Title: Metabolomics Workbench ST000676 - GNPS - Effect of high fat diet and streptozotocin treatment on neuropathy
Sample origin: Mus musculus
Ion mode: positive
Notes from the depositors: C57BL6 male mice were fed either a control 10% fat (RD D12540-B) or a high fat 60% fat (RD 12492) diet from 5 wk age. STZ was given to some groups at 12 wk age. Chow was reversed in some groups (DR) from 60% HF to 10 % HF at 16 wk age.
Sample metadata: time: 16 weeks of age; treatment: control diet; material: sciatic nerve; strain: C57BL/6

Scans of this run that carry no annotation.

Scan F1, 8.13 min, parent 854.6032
184.072  0.12
292.297  0.05
644.629  0.04
644.652  0.03
656.631  0.33
658.647  0.05
674.643  0.61
692.653  0.60
713.631  0.05
794.568  0.03
795.527  0.34
836.695  1.00
844.679  0.03
851.889  0.04

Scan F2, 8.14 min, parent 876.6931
184.073  0.07
185.076  0.02
689.641  0.08
690.643  0.13
691.647  0.74
735.633  0.02
817.646  0.13
818.650  1.00

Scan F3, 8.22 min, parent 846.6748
184.072  0.03
264.267  0.03
265.271  0.02
618.619  0.01
619.622  0.03
630.612  0.03
631.620  0.17
633.633  0.02
648.626  0.04
649.631  0.25
661.610  0.39
667.642  0.04
788.612  0.19
810.683  0.03
811.683  1.00
828.692  0.02
829.693  0.74
846.669  0.53

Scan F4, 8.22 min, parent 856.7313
264.268  0.02
265.271  0.01
311.255  0.02
339.288  0.03
395.348  0.03
423.380  0.02
618.611  0.05
646.648  0.02
657.635  0.02
658.637  0.09
659.592  0.08
660.654  0.01
674.630  0.01
675.647  0.03
676.649  0.12
677.605  0.03
694.665  0.02
780.665  0.10
798.685  0.02
838.700  0.47
853.989  0.01
856.724  1.00

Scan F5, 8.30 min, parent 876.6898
184.073  0.01
577.519  0.01
689.640  0.03
690.644  0.04
691.650  0.25
817.651  0.02
818.644  0.18
876.681  1.00

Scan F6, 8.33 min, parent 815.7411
125.000  0.03
184.073  1.00
185.077  0.02
264.269  0.04
265.272  0.05
266.275  0.02
615.629  0.02
616.628  0.02
617.634  0.04
633.638  0.04
634.637  0.06
635.643  0.13
653.655  0.03
674.615  0.02
796.691  0.02
797.694  0.56
813.087  0.07

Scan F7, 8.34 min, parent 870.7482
59.063  0.03
184.073  0.03
185.076  0.01
264.268  0.03
614.622  0.03
632.632  0.14
650.637  0.03
685.612  0.01
794.684  0.33
812.695  0.11
867.967  0.01
870.742  1.00

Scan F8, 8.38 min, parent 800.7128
184.072  1.00
185.078  0.05
264.271  0.10
266.284  0.04
602.588  0.11
614.627  0.18
616.650  0.05
620.571  0.04
620.611  0.21
620.637  0.20
620.662  0.04
632.613  0.06
632.635  0.10
638.644  0.86
659.593  0.42
782.648  0.37
794.686  0.28
798.089  0.07

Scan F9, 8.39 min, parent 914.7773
102.130  0.03
184.075  0.03
264.268  0.06
557.378  0.02
614.615  0.05
615.428  0.01
632.605  0.06
632.631  0.11
632.653  0.06
650.614  0.01
650.635  0.01
650.662  0.03
794.681  0.62
795.577  0.04
795.668  0.02
795.696  0.05
812.692  0.32
813.691  0.04
831.672  0.01
856.677  0.33
856.724  0.04
914.782  1.00

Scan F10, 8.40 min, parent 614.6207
264.267  0.50
313.274  0.14
327.285  0.04
341.305  0.14
368.377  0.01
563.350  0.01
579.533  0.34
597.531  0.01
597.561  0.01
612.694  0.01
614.624  1.00

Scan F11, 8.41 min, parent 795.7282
252.268  0.09
253.271  0.05
264.268  1.00
265.272  0.67
282.279  0.09
283.281  0.05
603.625  0.12
614.622  0.18
615.625  0.95
616.636  0.04
617.640  0.25
632.636  0.07
633.635  0.44
793.146  0.10

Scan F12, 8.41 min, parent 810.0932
264.266  0.11
282.283  0.13
390.272  0.12
392.307  0.15
419.353  0.22
421.360  0.34
421.382  0.10
448.337  0.23
449.364  0.10
615.634  0.12
618.611  0.12
630.614  0.43
630.636  0.23
633.624  0.16
669.619  1.00
751.558  0.32
791.686  0.18
792.639  0.13
792.668  0.87
794.681  0.13
795.673  0.53
795.708  0.09

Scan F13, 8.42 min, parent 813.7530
184.073  0.05
252.268  0.02
253.271  0.01
264.268  0.13
265.272  0.10
282.279  0.02
283.283  0.02
603.625  0.03
614.624  0.04
615.626  0.19
617.642  0.04
632.633  0.13
633.636  0.47
650.643  0.02
651.647  0.10
793.159  0.01
794.684  0.02
795.688  1.00

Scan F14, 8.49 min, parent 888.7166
184.073  0.07
689.639  0.03
703.658  0.13
830.660  1.00

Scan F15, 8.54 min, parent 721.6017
59.062  0.18
184.074  0.02
340.286  0.02
580.533  0.04
606.562  0.24
721.602  1.00

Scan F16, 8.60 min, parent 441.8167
163.023  0.09
293.185  0.05
321.210  1.00
379.277  0.09
379.298  0.13
441.820  0.45

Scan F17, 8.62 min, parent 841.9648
184.073  1.00
658.648  0.03
660.664  0.06
661.664  0.43
678.671  0.11
679.678  0.66
782.626  0.19
816.685  0.03
823.705  0.06
837.680  0.07
838.676  0.07
839.695  0.03

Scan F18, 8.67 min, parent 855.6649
184.073  0.14
504.342  0.02
683.590  0.05
713.635  0.01
714.649  0.18
807.587  0.10
818.692  0.01
837.677  0.01
838.703  0.01
839.681  0.01
844.679  1.00
845.689  0.02
855.671  0.91

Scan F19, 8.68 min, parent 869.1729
146.981  0.05
184.073  0.51
661.627  0.04
662.617  0.05
663.624  0.07
683.602  0.05
684.579  0.05
684.608  0.09
685.603  0.33
807.578  0.06
808.572  0.04
808.600  0.06
809.592  0.46
809.641  0.04
810.566  0.03
833.602  0.04
834.588  0.05
844.676  0.82
845.680  0.71
866.657  1.00
867.663  0.75
869.180  0.66

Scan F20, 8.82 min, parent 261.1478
88.116  0.04
98.976  1.00
99.980  0.34
140.001  0.38
141.006  0.29
141.038  0.13
142.014  0.04
142.034  0.13
158.992  0.21
159.034  0.20
160.001  0.15
160.011  0.05
160.034  0.15
200.063  0.05
200.928  0.06
201.060  0.20
201.067  0.15
208.184  0.06
219.091  0.17
220.088  0.06
226.201  0.05
244.130  0.10

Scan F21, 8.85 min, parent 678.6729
59.063  0.03
252.266  0.03
264.269  0.26
282.278  0.04
396.422  0.01
563.533  0.03
630.654  0.01
642.655  0.08
660.664  1.00
661.450  0.03
661.613  0.02
678.682  0.68

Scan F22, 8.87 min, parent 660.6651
264.267  0.16
282.280  0.04
292.310  0.01
315.264  0.01
389.305  0.01
390.308  0.01
391.329  0.01
392.321  0.01
396.426  0.01
630.643  0.02
642.606  0.01
642.648  0.04
643.529  0.02
660.656  1.00

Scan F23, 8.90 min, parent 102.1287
57.071  0.03
58.068  0.04
59.916  0.01
60.047  1.00
60.084  0.27
67.994  0.01
72.081  0.01
74.099  0.03
102.127  0.99

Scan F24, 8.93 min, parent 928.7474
184.073  0.06
825.561  0.02
868.613  0.16
870.695  1.00
928.748  0.29

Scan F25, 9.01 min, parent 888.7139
184.073  0.01
339.289  0.04
340.297  0.05
341.291  0.02
425.401  0.04
426.402  0.07
427.402  0.05
573.481  0.02
599.494  0.02
689.643  0.16
690.650  0.06
691.647  0.21
703.658  0.10
708.647  0.02
709.668  0.06
830.678  0.18
853.723  0.13
871.726  0.02
880.682  0.05
881.667  0.05
882.677  0.03
888.725  1.00

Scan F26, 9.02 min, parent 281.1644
65.040  0.01
121.029  0.04
122.033  0.03
123.033  0.02
149.022  0.52
150.026  0.79
150.991  0.01
151.028  1.00
205.088  0.03
206.090  0.07
207.093  0.19
281.165  0.24

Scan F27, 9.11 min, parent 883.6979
184.073  0.08
689.640  0.02
711.624  0.05
835.613  0.11
872.709  1.00
873.714  0.05
883.695  0.27

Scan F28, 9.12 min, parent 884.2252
146.982  0.01
184.074  0.15
504.349  0.01
689.644  0.02
690.650  0.01
711.624  0.07
712.629  0.04
835.621  0.10
836.620  0.08
872.709  1.00
873.713  0.90
874.715  0.02

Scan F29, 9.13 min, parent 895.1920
146.982  0.09
689.642  0.29
690.647  0.05
711.627  0.77
712.632  0.18
835.621  1.00
836.616  0.39
891.832  0.04
895.194  0.57

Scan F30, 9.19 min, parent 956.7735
184.073  0.05
872.711  0.02
873.713  0.17
896.702  0.02
898.725  1.00
956.776  0.38

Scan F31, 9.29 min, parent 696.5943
311.259  0.01
339.290  0.25
341.306  0.01
395.356  0.01
397.367  0.31
661.612  0.57
679.622  0.06
696.602  1.00

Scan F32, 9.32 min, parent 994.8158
264.268  0.02
265.274  0.03
530.528  0.01
531.529  0.03
532.539  0.03
548.536  0.02
549.542  0.04
550.549  0.04
568.562  0.01
587.533  0.02
589.556  0.03
894.678  0.01
896.692  0.01
912.683  0.02
934.621  0.01
975.852  0.02
976.839  1.00

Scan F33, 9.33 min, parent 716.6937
59.063  0.16
293.282  0.06
339.282  0.11
356.967  0.02
378.270  0.08
575.500  0.23
575.537  0.04
601.516  0.25
601.561  0.03
699.510  0.04
699.601  0.01
716.696  1.00

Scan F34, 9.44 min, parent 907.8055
59.063  0.02
575.495  0.01
576.506  0.02
578.515  0.01
604.546  0.02
607.489  0.01
607.521  0.01
608.501  0.03
609.503  0.01
633.517  0.01
634.499  0.01
635.531  0.01
636.526  0.02
737.621  0.01
848.617  0.01
849.705  0.02
872.791  0.01
890.747  0.01
894.696  0.11
895.693  0.02
896.698  0.01
907.797  1.00

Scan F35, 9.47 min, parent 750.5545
88.113  0.04
139.110  0.01
313.274  0.03
339.290  0.03
423.347  0.01
451.377  0.03
453.394  0.02
477.389  0.04
479.408  0.02
507.450  0.01
521.459  0.01
549.493  0.02
575.503  0.02
577.519  0.13
609.519  0.01
617.556  0.01
631.576  0.01
707.495  0.03
748.144  0.01
750.552  1.00

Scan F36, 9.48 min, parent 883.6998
88.114  0.02
184.073  0.11
601.512  0.02
700.631  0.01
711.629  0.03
796.656  0.01
824.569  0.02
824.614  0.04
835.619  0.09
865.774  0.01
871.709  0.01
872.705  1.00
873.700  0.03
874.728  0.02

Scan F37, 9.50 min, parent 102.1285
57.073  0.01
58.068  0.07
60.002  0.02
60.047  1.00
60.083  0.30
61.069  0.02
72.081  0.01
74.099  0.05
84.080  0.02
102.128  1.00

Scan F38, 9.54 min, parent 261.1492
98.979  1.00
99.977  0.16
139.999  0.29
141.044  0.19
158.992  0.21
159.032  0.15
160.032  0.05
201.061  0.41
242.980  0.06
243.132  0.19
244.134  0.06

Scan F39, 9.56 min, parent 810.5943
146.985  0.01
184.073  0.02
262.259  0.01
264.268  0.03
537.430  0.01
579.542  0.01
600.601  0.01
605.549  0.01
605.568  0.01
612.612  0.02
625.527  0.01
627.524  0.03
627.551  0.01
630.617  0.08
648.627  0.02
750.536  0.01
751.532  0.08
751.597  0.01
792.672  0.16
793.521  0.01
810.599  1.00

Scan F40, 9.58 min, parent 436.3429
71.087  0.05
88.114  0.02
113.063  0.04
113.135  0.05
149.023  0.49
167.022  0.03
167.035  0.04
261.039  0.10
279.158  0.08
279.169  0.03
321.061  0.03
377.129  0.08
383.322  0.04
391.283  0.76
395.102  0.04
436.337  1.00

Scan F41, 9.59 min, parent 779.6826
59.064  0.08
221.047  0.19
222.050  0.09
390.305  0.09
462.294  0.08
473.329  0.18
473.345  0.05
474.335  0.20
482.433  0.05
492.345  0.06
507.436  0.11
519.429  0.12
525.443  0.07
606.581  0.06
638.574  0.09
726.617  0.16
744.620  1.00
744.651  0.08
744.676  0.07
761.571  0.04
762.629  0.29
769.634  0.16

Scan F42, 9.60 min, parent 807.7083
59.064  1.00
184.076  0.79
527.394  0.35
624.555  0.29
666.588  0.30
692.666  0.40
709.592  0.72
748.580  0.74
772.661  0.43
805.067  0.65

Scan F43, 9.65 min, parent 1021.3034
264.269  0.11
282.282  0.01
427.301  0.01
558.562  0.06
576.569  0.13
577.567  0.02
584.595  0.01
594.573  0.01
602.589  0.02
630.627  0.01
999.671  0.01
1002.865  1.00
1003.873  0.32
1017.816  0.03
1021.304  0.42

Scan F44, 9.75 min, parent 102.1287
57.074  0.01
58.067  0.07
59.900  0.01
60.047  0.81
60.083  0.26
74.098  0.04
84.082  0.02
102.127  1.00

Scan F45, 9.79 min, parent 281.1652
57.071  0.01
65.041  0.02
93.033  0.01
94.039  0.01
95.040  0.01
121.029  0.03
122.032  0.03
123.032  0.03
149.023  0.58
150.027  0.74
151.028  1.00
205.088  0.03
206.089  0.08
207.091  0.19
281.165  0.26

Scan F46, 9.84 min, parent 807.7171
59.063  0.04
184.072  0.01
535.460  0.01
536.476  0.02
547.446  0.01
548.474  0.01
549.482  0.01
553.482  0.02
606.546  0.01
772.656  0.01
797.637  0.01
797.667  0.03
805.128  0.01
807.714  1.00

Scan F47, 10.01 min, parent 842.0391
184.074  1.00
656.546  0.06
687.651  0.10
782.557  0.11

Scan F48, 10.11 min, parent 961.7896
59.063  0.03
184.071  0.01
547.461  0.01
549.486  0.01
549.505  0.01
860.727  0.01
873.684  0.03
873.723  0.01
874.721  0.19
876.696  0.01
876.722  0.01
901.677  0.29
902.686  0.03
903.734  0.04
926.789  0.02
944.780  0.02
961.795  1.00

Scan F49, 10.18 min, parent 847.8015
237.220  0.05
263.236  0.08
264.240  0.04
311.257  0.04
313.273  0.04
547.469  0.51
548.472  0.64
549.483  0.59
550.487  0.72
573.484  0.61
574.487  0.81
575.498  0.79
576.502  1.00
577.515  0.03
578.516  0.05
601.516  0.20
602.519  0.42
603.530  0.11
604.535  0.09
812.718  0.08
830.727  0.50
845.051  0.08

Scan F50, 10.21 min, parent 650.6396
252.266  0.01
252.275  0.02
264.267  0.27
282.280  0.04
284.287  0.01
602.618  0.02
614.623  0.09
632.629  1.00
633.641  0.02
650.641  0.54

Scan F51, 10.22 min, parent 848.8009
263.235  0.02
547.469  0.07
548.472  0.21
549.482  0.44
550.490  0.49
551.493  0.53
552.502  0.12
553.508  0.12
573.486  0.21
574.489  0.70
575.494  1.00
576.505  0.64
577.509  0.77
578.519  0.03
579.523  0.04
601.512  0.02
602.518  0.10
603.523  0.14
605.539  0.03
813.722  0.05
831.734  0.28
846.050  0.04

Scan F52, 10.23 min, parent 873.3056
184.074  0.03
245.227  0.02
263.237  0.05
265.253  0.02
337.275  0.02
339.290  0.02
573.486  0.81
574.491  0.31
575.501  1.00
576.505  0.37
577.518  0.11
578.522  0.05
599.502  0.51
600.508  0.21
601.517  0.82
602.522  0.31
603.533  0.03
837.734  0.04
838.735  0.03
855.743  0.26
856.747  0.24
870.982  0.02

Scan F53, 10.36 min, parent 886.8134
184.073  0.07
263.237  0.03
339.289  0.02
563.504  0.03
573.488  0.18
575.502  0.09
577.519  0.03
587.503  0.92
589.519  1.00
591.533  0.09
599.502  0.23
601.519  0.85
603.532  0.08
613.516  0.09
615.532  0.22
627.536  0.02
851.748  0.05
869.760  0.36
883.955  0.03

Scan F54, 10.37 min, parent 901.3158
184.073  0.06
263.236  0.02
265.251  0.02
339.290  0.02
575.502  0.02
576.505  0.02
577.519  0.03
578.519  0.08
579.522  0.09
580.525  0.02
596.858  0.03
600.506  0.02
601.518  1.00
602.523  0.56
603.535  0.46
604.537  0.26
626.521  0.02
627.527  0.03
629.551  0.02
883.768  0.12
884.773  0.13
901.316  0.07

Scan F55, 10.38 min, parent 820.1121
184.069  0.50
523.483  0.09
547.483  0.14
549.495  1.00
634.599  0.20
784.813  0.34

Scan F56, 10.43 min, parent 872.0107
184.072  1.00
185.078  0.13
573.478  0.07
576.514  0.07
600.521  0.08
601.509  0.05
686.613  0.06
687.628  0.11

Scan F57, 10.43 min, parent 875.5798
239.237  0.02
245.226  0.02
263.237  0.07
264.240  0.03
265.253  0.05
266.256  0.02
313.274  0.04
339.289  0.04
573.487  0.04
574.491  0.06
575.501  1.00
576.504  0.92
577.516  0.73
578.519  0.71
601.516  0.80
602.520  0.80
603.533  0.43
604.535  0.55
840.750  0.07
857.756  0.04
858.760  0.46
872.995  0.07

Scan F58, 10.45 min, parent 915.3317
609.865  0.10
610.870  0.67
611.877  0.69
612.883  0.51
613.889  0.23
614.893  0.03
912.411  0.02
915.329  1.00

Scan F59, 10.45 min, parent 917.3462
610.901  0.03
611.877  0.26
612.882  0.96
613.889  0.75
614.894  0.17
615.895  0.01
914.417  0.04
917.341  1.00

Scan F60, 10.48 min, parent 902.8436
263.236  0.03
265.250  0.03
339.288  0.03
340.292  0.03
575.498  0.03
576.506  0.03
577.510  0.05
578.522  0.04
579.524  0.04
600.506  0.06
601.516  0.48
602.520  0.93
603.524  1.00
604.536  0.63
605.539  0.64
628.537  0.06
629.541  0.09
630.550  0.02
631.556  0.03
867.767  0.08
885.780  0.53
899.922  0.06

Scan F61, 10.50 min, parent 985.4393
88.114  1.00
102.128  0.39
589.532  0.07
601.511  0.08
867.725  0.14
903.736  0.06
925.650  0.08

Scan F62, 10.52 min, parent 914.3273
592.533  0.01
601.520  0.06
608.864  0.02
609.863  0.20
610.869  0.22
611.877  0.16
612.884  0.08
613.885  0.04
615.530  0.08
617.544  0.05
629.546  0.01
897.791  0.02
914.324  1.00

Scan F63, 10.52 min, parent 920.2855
88.112  0.05
612.867  0.02
613.890  0.33
614.892  1.00
615.893  1.00
616.896  0.04
920.276  0.47
